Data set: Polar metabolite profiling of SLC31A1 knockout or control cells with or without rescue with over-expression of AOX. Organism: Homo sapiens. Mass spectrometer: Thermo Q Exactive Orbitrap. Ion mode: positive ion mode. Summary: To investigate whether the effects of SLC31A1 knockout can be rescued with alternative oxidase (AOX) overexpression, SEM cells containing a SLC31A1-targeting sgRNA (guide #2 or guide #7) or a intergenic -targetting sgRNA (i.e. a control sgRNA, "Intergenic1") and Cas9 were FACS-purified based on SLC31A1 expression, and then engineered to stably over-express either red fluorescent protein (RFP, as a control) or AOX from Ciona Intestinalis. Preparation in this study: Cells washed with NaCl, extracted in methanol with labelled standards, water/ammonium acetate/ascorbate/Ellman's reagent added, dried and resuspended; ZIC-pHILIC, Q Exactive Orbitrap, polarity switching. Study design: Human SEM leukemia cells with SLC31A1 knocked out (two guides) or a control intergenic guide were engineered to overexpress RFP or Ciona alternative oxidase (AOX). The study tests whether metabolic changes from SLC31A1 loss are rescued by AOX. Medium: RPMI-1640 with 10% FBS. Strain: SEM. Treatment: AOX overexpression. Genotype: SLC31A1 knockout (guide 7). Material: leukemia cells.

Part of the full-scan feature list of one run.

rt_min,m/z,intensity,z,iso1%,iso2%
11.68,333.022,3.5e4,-,-,-
11.70,183.029,1.0e5,-,-,-
11.70,389.033,1.0e5,-,-,-
11.70,97.028,5.8e4,-,-,-
11.70,532.133,5.8e4,-,-,-
11.70,310.993,3.0e4,-,-,-
11.73,312.093,2.4e5,-,-,-
11.73,486.110,1.5e5,1,25,-
11.73,302.051,5.3e4,-,-,-
11.75,384.077,3.1e5,1,13,26
11.75,491.065,4.4e4,-,-,-
11.75,213.016,2.9e4,-,-,-
11.75,412.117,2.8e4,-,-,-
11.75,397.098,2.7e4,-,-,-
11.78,502.004,1.1e5,-,-,-
11.78,547.974,5.6e4,-,-,-
11.78,830.424,4.9e4,-,-,-
11.78,280.067,4.4e4,-,-,-
11.78,503.999,3.9e4,-,-,-
11.80,152.057,3.4e5,-,-,-
11.80,208.094,2.9e5,-,-,-
11.80,356.082,2.3e5,-,-,-
11.80,484.976,1.3e5,-,-,-
11.80,828.758,6.4e4,-,-,-
11.80,887.052,6.3e4,-,-,-
11.80,441.101,5.0e4,-,-,-
11.80,506.944,4.4e4,-,-,-
11.80,299.040,4.4e4,-,-,-
11.80,308.109,4.1e4,-,-,-
11.80,190.035,3.2e4,-,-,-
11.83,466.014,3.5e5,1,11,-
11.83,828.088,2.4e5,3,80,-
11.83,993.705,1.6e5,-,-,-
11.83,507.028,1.1e5,1,31,-
11.83,710.504,7.6e4,-,-,-
11.83,830.591,6.2e4,-,-,-
11.83,830.674,6.2e4,-,-,-
11.83,97.029,6.1e4,-,-,-
11.83,292.982,5.4e4,-,-,-
11.83,522.010,5.2e4,-,-,-
11.83,710.647,5.1e4,-,-,-
11.83,705.791,4.7e4,-,-,-
11.83,152.054,3.5e4,-,-,-
11.83,149.060,2.9e4,-,-,-
11.85,993.504,1.3e5,-,-,-
11.85,310.009,9.7e4,-,-,-
11.85,994.106,7.3e4,-,-,-
11.85,337.077,6.7e4,-,-,-
11.85,285.156,6.1e4,-,-,-
11.85,176.995,5.6e4,-,-,-
11.85,345.051,4.8e4,-,-,-
11.85,152.092,4.6e4,-,-,-
11.85,507.055,3.8e4,-,-,-
11.85,487.996,3.4e4,-,-,-
11.85,421.098,3.1e4,-,-,-
11.85,334.077,3.1e4,-,-,-
11.85,512.125,3.1e4,-,-,-
11.85,304.024,3.0e4,-,-,-
11.85,295.113,2.9e4,-,-,-
11.88,709.788,2.5e5,-,-,-
11.88,297.057,2.4e5,1,17,13
11.88,710.218,2.3e5,-,-,-
11.88,827.921,1.8e5,2,105,-
11.88,370.097,1.1e5,-,-,-
11.88,256.031,9.2e4,-,-,-
11.88,315.068,9.2e4,-,-,-
11.88,215.017,9.0e4,-,-,-
11.88,375.053,6.3e4,-,-,-
11.88,274.042,4.4e4,-,-,-
11.88,485.091,4.1e4,-,-,-
11.88,823.427,3.3e4,-,-,-
11.88,315.175,2.7e4,-,-,-
11.91,710.074,3.3e5,-,-,-
11.91,317.049,2.4e5,1,14,-
11.91,993.304,1.1e5,1,44,-
11.91,828.590,1.0e5,-,-,-
11.91,455.024,7.3e4,-,-,-
11.91,352.087,6.0e4,-,-,-
11.91,427.108,5.6e4,-,-,-
11.91,132.102,3.8e4,-,-,-
11.91,207.062,3.5e4,-,-,-
11.91,482.115,3.5e4,-,-,-
11.91,474.097,3.3e4,-,-,-
11.91,636.160,3.2e4,-,-,-
11.93,709.931,3.4e5,-,-,-
11.93,993.104,6.2e4,-,-,-
11.93,266.051,4.3e4,-,-,-
11.93,175.181,4.3e4,-,-,-
11.93,335.061,3.8e4,-,-,-
11.93,240.143,3.7e4,-,-,-
11.93,348.070,3.6e4,-,-,-
11.93,445.977,2.8e4,-,-,-
11.96,188.176,2.5e5,1,10,-
11.96,357.043,1.9e5,1,12,-
11.96,362.083,1.7e5,-,-,-
11.96,709.644,8.9e4,-,-,-
11.96,827.754,8.1e4,-,-,-
11.96,516.120,7.5e4,-,-,-
11.96,438.096,7.1e4,-,-,-
11.96,243.965,5.9e4,-,-,-
11.96,602.157,4.9e4,-,-,-
11.96,618.147,4.7e4,-,-,-
11.96,515.102,4.0e4,-,-,-
11.96,398.091,3.4e4,-,-,-
11.96,172.116,3.3e4,-,-,-
11.96,315.034,3.1e4,-,-,-
11.96,467.117,2.7e4,-,-,-
11.96,379.025,2.7e4,-,-,-
11.98,993.906,9.8e4,-,-,-
11.98,585.129,6.6e4,-,-,-
11.98,649.098,4.9e4,-,-,-
11.98,621.190,4.5e4,-,-,-
11.98,567.116,4.3e4,-,-,-
11.98,607.112,3.4e4,-,-,-
11.98,646.144,3.3e4,-,-,-
11.98,521.075,3.0e4,-,-,-
11.98,429.064,2.8e4,-,-,-
12.01,828.255,2.2e5,-,-,-
12.01,398.996,9.5e4,-,-,-
12.01,536.009,5.3e4,-,-,-
12.01,341.003,4.7e4,-,-,-
12.01,423.076,4.2e4,-,-,-
12.03,606.086,2.0e5,1,17,-
12.03,488.126,1.5e5,-,-,-
12.03,621.315,8.6e4,-,-,-
12.03,621.566,4.6e4,-,-,-
12.03,830.424,4.4e4,-,-,-
12.03,478.088,4.2e4,-,-,-
12.03,371.060,4.1e4,-,-,-
12.03,420.087,3.4e4,-,-,-
12.06,337.136,1.1e5,-,-,-
12.06,493.081,7.2e4,-,-,-
12.06,461.106,5.9e4,-,-,-
12.06,445.058,4.7e4,-,-,-
12.06,621.691,4.6e4,-,-,-
12.06,540.103,3.4e4,-,-,-
12.06,284.992,2.8e4,-,-,-
12.08,320.061,1.4e5,-,-,-
12.08,342.043,6.7e4,-,-,-
12.08,269.030,5.4e4,-,-,-
12.08,523.131,3.6e4,-,-,-
12.08,473.091,3.2e4,-,-,-
12.08,370.078,3.1e4,-,-,-
12.08,557.127,2.8e4,-,-,-
12.11,710.361,1.7e5,-,-,-
12.11,208.046,8.4e4,-,-,-
12.11,483.992,7.7e4,-,-,-
12.11,397.098,4.4e4,-,-,-
12.11,549.109,3.6e4,-,-,-
12.11,489.129,3.1e4,-,-,-
12.11,505.960,3.0e4,-,-,-
12.11,556.151,2.8e4,-,-,-
12.14,400.089,3.5e5,1,12,-
12.14,463.072,1.8e5,1,18,-
12.14,399.092,8.9e4,-,-,-
12.14,382.078,7.6e4,-,-,-
12.14,468.097,6.3e4,-,-,-
12.14,830.757,3.4e4,-,-,-
12.16,485.054,1.6e5,1,17,-
12.16,286.140,6.1e4,-,-,-
12.16,489.087,4.3e4,-,-,-
12.16,618.195,3.7e4,-,-,-
12.16,136.040,3.0e4,-,-,-
12.16,403.061,2.9e4,-,-,-
12.19,263.088,3.2e5,1,12,-
12.19,344.048,9.4e4,-,-,-
12.19,405.044,8.6e4,-,-,-
12.19,621.441,7.8e4,-,-,-
12.19,351.150,7.5e4,-,-,-
12.19,191.139,5.0e4,-,-,-
12.19,288.082,3.5e4,-,-,-
12.19,508.130,3.3e4,-,-,-
12.19,393.066,3.2e4,-,-,-
12.19,347.060,2.8e4,-,-,-
12.19,178.036,2.8e4,-,-,-
12.19,84.064,2.7e4,-,-,-
12.21,423.017,6.3e4,-,-,-
12.21,539.117,6.1e4,-,-,-
12.21,321.045,4.0e4,-,-,-
12.21,289.067,3.5e4,-,-,-
12.21,290.269,3.3e4,-,-,-
12.21,500.125,3.2e4,-,-,-
12.24,407.042,3.8e5,1,15,-
12.24,429.024,3.6e4,-,-,-
12.26,189.160,1.9e5,-,-,-
12.26,128.954,8.5e4,-,-,-
12.26,367.049,3.3e4,-,-,-
12.26,830.505,2.8e4,-,-,-
12.26,577.100,2.7e4,-,-,-
12.29,176.092,3.8e4,-,-,-
12.29,589.099,3.4e4,-,-,-
12.29,327.032,3.4e4,-,-,-
12.31,397.087,9.7e4,-,-,-
12.31,601.124,7.5e4,-,-,-
12.31,450.087,5.0e4,-,-,-
12.31,200.103,3.1e4,-,-,-
12.31,541.104,2.8e4,-,-,-
12.34,405.064,4.5e4,-,-,-
12.34,554.133,3.8e4,-,-,-
12.34,519.097,3.3e4,-,-,-
12.34,396.091,2.7e4,-,-,-
12.34,161.092,2.7e4,-,-,-
12.37,612.136,2.9e4,-,-,-
12.39,424.101,2.0e5,1,17,-
12.39,280.114,9.7e4,-,-,-
12.39,433.060,5.3e4,-,-,-
12.39,511.091,3.6e4,-,-,-
12.39,623.102,3.0e4,-,-,-
12.39,211.169,2.8e4,-,-,-
12.42,453.087,9.9e4,-,-,-
12.42,510.120,8.1e4,-,-,-
12.42,630.148,3.7e4,-,-,-
12.42,595.112,3.4e4,-,-,-
12.42,528.119,3.0e4,-,-,-
12.42,491.103,2.7e4,-,-,-
12.44,584.138,8.7e4,-,-,-
12.44,409.058,3.3e4,-,-,-
12.44,103.058,2.7e4,-,-,-
12.47,475.068,1.1e5,1,23,-
12.47,175.090,4.6e4,-,-,-
12.47,70.065,3.1e4,-,-,-
12.49,308.091,5.1e4,-,-,-
12.49,429.063,3.2e4,-,-,-
12.52,339.054,3.0e5,1,11,-
12.52,369.248,1.2e5,-,-,-
12.52,389.070,1.1e5,-,-,-
12.52,115.087,7.2e4,-,-,-
12.52,651.189,4.1e4,-,-,-
12.52,341.002,4.0e4,-,-,-
12.55,116.071,2.9e5,-,-,-
12.55,384.112,4.5e4,-,-,-
12.55,446.094,4.3e4,-,-,-
12.55,411.052,4.2e4,-,-,-
12.55,258.061,2.8e4,-,-,-
12.57,363.055,1.8e5,1,16,-
12.57,385.037,1.2e5,-,-,-
12.57,380.081,8.9e4,-,-,-
12.57,503.064,6.0e4,-,-,-
12.57,377.010,4.2e4,-,-,-
12.57,401.010,4.1e4,-,-,-
12.57,531.098,3.7e4,-,-,-
12.57,618.069,3.4e4,-,-,-
12.57,128.071,3.4e4,-,-,-
12.57,434.127,3.3e4,-,-,-
12.57,621.564,2.7e4,-,-,-
12.60,406.097,1.2e5,-,-,-
12.60,408.112,7.7e4,-,-,-
12.60,456.097,5.4e4,-,-,-
12.60,345.043,3.2e4,-,-,-
12.60,115.050,3.0e4,-,-,-
12.62,551.125,5.7e4,-,-,-
12.62,377.031,5.2e4,-,-,-
12.62,539.086,4.0e4,-,-,-
12.62,405.026,3.9e4,-,-,-
12.67,396.075,5.6e4,-,-,-
12.67,598.067,5.3e4,-,-,-
12.67,405.008,3.2e4,-,-,-
12.70,331.029,1.6e5,-,-,-
12.70,393.003,1.1e5,-,-,-
12.70,386.995,9.2e4,-,-,-
12.70,394.096,5.8e4,-,-,-
12.70,470.039,3.7e4,-,-,-
12.70,348.055,3.5e4,-,-,-
12.70,540.101,2.7e4,-,-,-
12.72,498.109,7.6e4,-,-,-
12.72,313.151,5.0e4,-,-,-
12.72,600.140,3.9e4,-,-,-
12.75,230.114,3.5e5,-,-,-
12.75,347.071,1.5e5,-,-,-
12.75,535.093,3.3e4,-,-,-
12.78,171.186,4.2e4,-,-,-
12.78,101.067,3.9e4,-,-,-
12.78,276.992,3.4e4,-,-,-
12.78,387.053,3.0e4,-,-,-
12.80,534.131,9.3e4,1,25,-
12.80,442.084,6.9e4,-,-,-
12.85,161.128,3.0e5,-,-,-
12.85,144.102,1.2e5,-,-,-
12.85,520.104,7.9e4,-,-,-
12.85,557.072,2.9e4,-,-,-
12.88,102.074,2.7e5,1,7,-
12.88,368.081,4.0e4,-,-,-
12.88,561.099,3.1e4,-,-,-
12.90,556.140,5.3e4,-,-,-
12.90,593.096,2.9e4,-,-,-
12.90,255.097,2.7e4,-,-,-
12.93,455.080,6.0e4,-,-,-
12.93,373.036,3.7e4,-,-,-
12.93,190.993,2.9e4,-,-,-
12.93,295.040,2.7e4,-,-,-
12.96,361.037,2.2e5,1,12,-
12.96,356.081,1.5e5,-,-,-
12.96,172.982,9.7e4,-,-,-
12.96,533.114,3.9e4,-,-,-
12.96,377.010,3.4e4,-,-,-
12.96,384.112,3.0e4,-,-,-
12.98,339.054,1.5e5,-,-,-
12.98,175.144,2.7e4,-,-,-
13.01,386.092,3.0e4,-,-,-
13.03,102.068,4.5e4,-,-,-
13.03,391.047,4.1e4,-,-,-
13.06,678.124,2.7e4,-,-,-
13.09,234.982,9.7e4,-,-,-
13.09,457.058,3.8e4,-,-,-
13.11,988.585,4.6e4,-,-,-
13.11,988.642,3.8e4,-,-,-
13.11,602.150,2.7e4,-,-,-
13.16,338.071,1.5e5,-,-,-
13.16,343.026,1.1e5,-,-,-
13.16,359.000,2.9e4,-,-,-
13.21,101.090,7.3e4,-,-,-
13.21,256.964,3.2e4,-,-,-
13.24,406.096,6.4e4,-,-,-
13.24,231.117,3.7e4,-,-,-
13.24,411.052,3.1e4,-,-,-
13.24,365.008,2.7e4,-,-,-
13.27,988.700,3.2e4,-,-,-
13.32,347.071,9.8e4,1,21,-
13.34,276.071,2.2e5,1,11,-
13.34,194.045,2.1e5,1,9,-
13.34,286.055,1.4e5,-,-,-
13.34,141.139,1.2e5,-,-,-
13.34,258.061,1.0e5,-,-,-
13.34,380.128,5.9e4,-,-,-
13.34,385.072,5.9e4,-,-,-
13.34,240.050,4.9e4,-,-,-
13.34,388.022,4.4e4,-,-,-
13.34,425.139,3.9e4,-,-,-
13.34,382.013,3.6e4,-,-,-
13.34,166.050,3.4e4,-,-,-
13.34,441.134,3.3e4,-,-,-
13.34,514.104,3.3e4,-,-,-
13.34,139.018,3.1e4,-,-,-
13.37,366.039,2.0e5,1,12,-
13.37,212.055,1.5e5,-,-,-
13.37,456.097,7.7e4,-,-,-
13.37,339.102,4.2e4,-,-,-
13.37,552.120,4.1e4,-,-,-
13.37,322.096,3.8e4,-,-,-
13.37,362.029,3.7e4,-,-,-
13.37,407.054,3.6e4,-,-,-
13.37,152.034,3.5e4,-,-,-
13.37,422.035,3.3e4,-,-,-
13.37,176.034,3.2e4,-,-,-
13.37,660.170,2.9e4,-,-,-
13.37,344.079,2.7e4,-,-,-
13.39,111.092,3.7e5,-,-,-
13.39,654.128,4.0e4,-,-,-
13.39,993.703,3.6e4,-,-,-
13.39,461.053,3.0e4,-,-,-
13.42,147.076,1.9e5,-,-,-
13.45,481.081,7.3e4,-,-,-
13.47,266.113,2.9e4,-,-,-
13.50,246.181,1.1e5,1,12,-
13.55,147.113,3.8e5,-,-,-
13.60,84.081,3.7e4,-,-,-
13.60,154.130,2.8e4,-,-,-
13.63,154.124,1.0e5,-,-,-
13.63,136.100,6.9e4,-,-,-
13.63,199.091,4.7e4,-,-,-
13.63,148.116,3.2e4,-,-,-
13.65,371.021,1.6e5,-,-,-
13.65,349.039,8.6e4,-,-,-
13.65,386.995,3.9e4,-,-,-
13.65,90.094,3.8e4,-,-,-
13.65,331.028,2.9e4,-,-,-
13.65,394.096,2.9e4,-,-,-
13.68,366.065,3.3e5,1,14,-
13.68,412.071,5.0e4,-,-,-
13.73,393.003,5.6e4,-,-,-
13.73,221.003,3.5e4,-,-,-
13.73,857.463,3.2e4,-,-,-
13.73,779.330,3.1e4,-,-,-
13.76,779.421,4.1e4,-,-,-
13.76,779.513,4.0e4,-,-,-
13.76,779.877,3.6e4,-,-,-
13.78,219.097,2.9e4,-,-,-
13.81,144.138,9.4e4,-,-,-
13.81,828.418,3.5e4,-,-,-
13.88,281.029,3.6e4,-,-,-
13.88,828.251,3.5e4,-,-,-
13.91,560.107,7.5e4,-,-,-
13.91,343.026,7.2e4,-,-,-
13.91,401.031,5.5e4,-,-,-
13.91,714.888,4.1e4,-,-,-
13.91,396.075,3.2e4,-,-,-
13.94,70.065,1.1e5,-,-,-
13.94,321.044,4.9e4,-,-,-
13.94,113.071,3.5e4,-,-,-
13.96,188.129,2.9e4,-,-,-
13.96,153.091,2.9e4,-,-,-
13.96,857.562,2.8e4,-,-,-
13.99,156.150,2.7e4,-,-,-
14.01,185.118,9.6e4,-,-,-
14.01,714.638,5.8e4,-,-,-
14.01,159.096,3.9e4,-,-,-
14.01,175.098,2.9e4,-,-,-
14.04,779.604,6.9e4,-,-,-
14.04,175.134,4.6e4,-,-,-
14.04,331.001,4.3e4,-,-,-
